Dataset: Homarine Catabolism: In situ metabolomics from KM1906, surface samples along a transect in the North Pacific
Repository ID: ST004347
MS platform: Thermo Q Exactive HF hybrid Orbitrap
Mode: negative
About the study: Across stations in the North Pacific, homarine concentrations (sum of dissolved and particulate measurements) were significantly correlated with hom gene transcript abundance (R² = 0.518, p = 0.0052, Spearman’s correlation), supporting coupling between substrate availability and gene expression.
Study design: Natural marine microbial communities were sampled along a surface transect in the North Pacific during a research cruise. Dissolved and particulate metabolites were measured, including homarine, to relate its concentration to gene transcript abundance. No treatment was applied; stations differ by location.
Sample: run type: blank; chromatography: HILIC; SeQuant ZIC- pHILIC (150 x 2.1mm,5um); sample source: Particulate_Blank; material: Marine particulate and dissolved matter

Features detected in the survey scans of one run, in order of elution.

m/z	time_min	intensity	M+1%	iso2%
125.899	9.74	5.7e4	-	-
61.027	9.74	5.6e4	-	-
148.051	9.75	1.5e5	-	-
173.081	9.75	1.4e5	-	-
137.035	9.75	4.9e4	-	-
92.024	9.77	1.4e5	-	-
120.056	9.77	1.3e5	-	-
189.077	9.77	8.4e4	-	-
124.051	9.77	7.3e4	-	-
214.934	9.77	7.1e4	-	-
63.961	9.77	6.3e4	-	-
111.019	9.77	4.6e4	-	-
268.071	9.79	7.8e4	-	-
364.889	9.79	6.8e4	-	-
68.013	9.80	1.9e5	-	-
82.040	9.80	1.4e5	-	-
111.055	9.80	9.5e4	-	-
138.066	9.80	8.8e4	-	-
114.019	9.80	8.5e4	-	-
146.024	9.80	5.1e4	-	-
212.132	9.82	9.6e4	-	-
473.283	9.82	9.4e4	-	-
96.008	9.82	8.1e4	-	-
118.926	9.82	6.1e4	-	-
219.175	9.82	5.5e4	-	-
370.869	9.83	6.7e4	-	-
128.032	9.85	2.7e5	-	-
93.017	9.85	5.1e4	-	-
128.034	9.86	7.2e4	-	-
87.008	9.86	5.1e4	-	-
61.001	9.88	2.2e5	-	-
173.045	9.88	4.6e4	-	-
258.921	9.89	8.1e4	-	-
87.019	9.91	4.6e4	-	-
142.962	9.91	4.2e4	-	-
294.889	9.92	6.2e4	-	-
273.883	9.94	8.6e4	-	-
95.984	9.95	5.4e4	-	-
61.017	9.97	2.9e5	-	-
256.947	9.97	5.8e4	-	-
74.024	9.97	5.5e4	-	-
339.200	9.97	4.6e4	-	-
194.939	9.98	7.0e4	-	-
238.949	9.98	6.3e4	-	-
283.630	9.98	5.7e4	-	-
68.013	10.00	1.7e5	-	-
134.035	10.00	1.4e5	-	-
130.040	10.00	1.3e5	-	-
121.051	10.00	1.3e5	-	-
105.045	10.00	1.1e5	-	-
122.035	10.00	1.1e5	-	-
81.045	10.00	1.0e5	-	-
111.055	10.00	8.2e4	-	-
147.067	10.00	7.2e4	-	-
370.869	10.00	7.0e4	-	-
95.028	10.00	6.9e4	-	-
94.963	10.00	6.5e4	-	-
138.066	10.00	6.4e4	-	-
135.035	10.00	6.3e4	-	-
95.024	10.00	6.2e4	-	-
71.013	10.00	5.7e4	-	-
61.970	10.00	5.6e4	-	-
164.035	10.00	4.9e4	-	-
145.051	10.01	2.5e5	-	-
118.040	10.01	1.5e5	-	-
159.066	10.01	1.4e5	-	-
157.051	10.01	1.2e5	-	-
136.051	10.01	1.2e5	-	-
65.997	10.01	8.7e4	-	-
133.051	10.01	8.3e4	-	-
186.078	10.01	8.0e4	-	-
110.035	10.01	7.5e4	-	-
111.019	10.01	4.3e4	-	-
258.921	10.03	7.4e4	-	-
174.974	10.03	6.0e4	-	-
134.972	10.03	4.4e4	-	-
339.904	10.04	9.0e4	-	-
175.061	10.04	8.1e4	-	-
281.249	10.06	6.3e4	-	-
293.892	10.06	6.1e4	-	-
63.961	10.06	6.0e4	-	-
212.018	10.07	8.8e4	-	-
341.109	10.07	5.7e4	-	-
168.049	10.09	6.9e4	-	-
147.029	10.10	6.3e4	-	-
146.024	10.12	6.0e4	-	-
131.035	10.14	9.6e4	-	-
173.045	10.14	5.5e4	-	-
117.928	10.17	2.0e5	-	-
101.023	10.17	8.2e4	-	-
336.328	10.17	6.9e4	-	-
154.087	10.17	6.1e4	-	-
128.034	10.18	7.3e4	-	-
235.121	10.21	1.2e5	-	-
99.019	10.21	6.1e4	-	-
88.003	10.21	5.2e4	-	-
270.066	10.21	5.1e4	-	-
283.630	10.23	5.6e4	-	-
95.029	10.23	5.4e4	-	-
212.240	10.24	1.4e5	-	-
